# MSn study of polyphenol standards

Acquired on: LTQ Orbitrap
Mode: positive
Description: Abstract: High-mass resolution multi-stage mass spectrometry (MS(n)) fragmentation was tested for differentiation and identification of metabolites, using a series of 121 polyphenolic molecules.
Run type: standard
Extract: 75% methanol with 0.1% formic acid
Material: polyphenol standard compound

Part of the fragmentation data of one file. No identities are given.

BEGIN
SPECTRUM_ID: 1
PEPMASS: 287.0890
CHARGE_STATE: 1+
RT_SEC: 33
Ion m/z,RA
161.059,999
153.018,768
240.918,664
218.919,205
222.907,62
179.033,59
133.064,55
162.062,49
268.299,43
150.976,43
203.070,40
135.080,36
245.080,30
224.965,27
END

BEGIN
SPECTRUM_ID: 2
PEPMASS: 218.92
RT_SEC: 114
Ion m/z,RA
82.944,999
200.926,200
199.076,139
90.976,106
157.023,87
167.186,65
166.085,64
157.949,62
214.251,61
204.135,59
208.018,59
187.057,58
65.051,57
157.082,54
END

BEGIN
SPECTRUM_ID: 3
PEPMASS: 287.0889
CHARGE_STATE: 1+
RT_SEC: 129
Ion m/z,RA
161.059,999
153.018,782
240.918,332
218.919,129
179.033,56
133.064,55
203.069,41
268.299,37
222.907,33
162.062,33
135.080,32
245.080,31
224.965,21
154.021,18
END

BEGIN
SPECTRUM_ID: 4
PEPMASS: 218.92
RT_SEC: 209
Ion m/z,RA
82.944,999
200.925,215
199.074,169
90.976,105
157.023,103
150.931,88
141.830,72
210.876,66
59.043,65
175.056,65
64.064,65
96.097,64
162.841,64
52.955,64
END

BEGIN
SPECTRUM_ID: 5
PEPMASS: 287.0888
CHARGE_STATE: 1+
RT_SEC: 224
Ion m/z,RA
161.059,999
153.018,788
240.917,365
218.919,121
179.033,59
133.064,57
203.069,45
222.907,36
268.299,36
162.062,36
135.080,30
245.080,30
224.965,19
154.021,19
END

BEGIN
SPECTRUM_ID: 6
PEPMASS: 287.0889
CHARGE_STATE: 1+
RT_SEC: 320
Ion m/z,RA
161.059,999
153.018,769
240.917,379
218.919,115
133.064,57
179.033,55
203.069,40
162.062,35
222.907,33
135.080,31
268.299,31
245.080,29
154.021,21
224.965,21
END

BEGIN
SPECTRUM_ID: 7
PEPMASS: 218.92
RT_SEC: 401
Ion m/z,RA
82.944,999
200.925,189
90.976,107
157.023,101
159.977,90
150.013,89
203.235,85
88.957,79
108.062,77
200.971,76
153.811,74
102.046,74
130.982,70
100.878,69
END

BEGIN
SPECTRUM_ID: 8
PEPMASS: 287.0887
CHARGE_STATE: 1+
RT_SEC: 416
Ion m/z,RA
161.059,999
153.018,772
240.917,355
218.919,108
133.064,56
179.033,56
203.069,41
162.062,33
268.299,32
135.080,32
222.907,32
245.080,29
154.021,21
224.965,18
END

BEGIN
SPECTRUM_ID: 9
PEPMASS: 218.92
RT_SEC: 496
Ion m/z,RA
82.944,999
200.925,219
90.976,130
157.023,109
199.077,88
205.164,78
88.092,76
71.920,75
130.037,71
68.079,71
84.036,70
69.923,66
115.077,65
155.844,64
END

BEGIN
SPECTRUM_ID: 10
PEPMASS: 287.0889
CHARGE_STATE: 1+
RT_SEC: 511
Ion m/z,RA
161.059,999
153.018,776
240.917,329
218.919,106
179.033,57
133.064,54
203.069,42
162.062,35
245.080,32
135.080,31
222.907,31
268.299,30
224.965,21
154.021,20
END

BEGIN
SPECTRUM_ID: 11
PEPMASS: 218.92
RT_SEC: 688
Ion m/z,RA
82.944,999
200.926,188
199.078,172
90.976,100
166.164,88
148.150,74
66.904,72
65.917,70
59.057,70
206.062,69
137.019,68
211.802,66
177.179,65
75.039,59
END
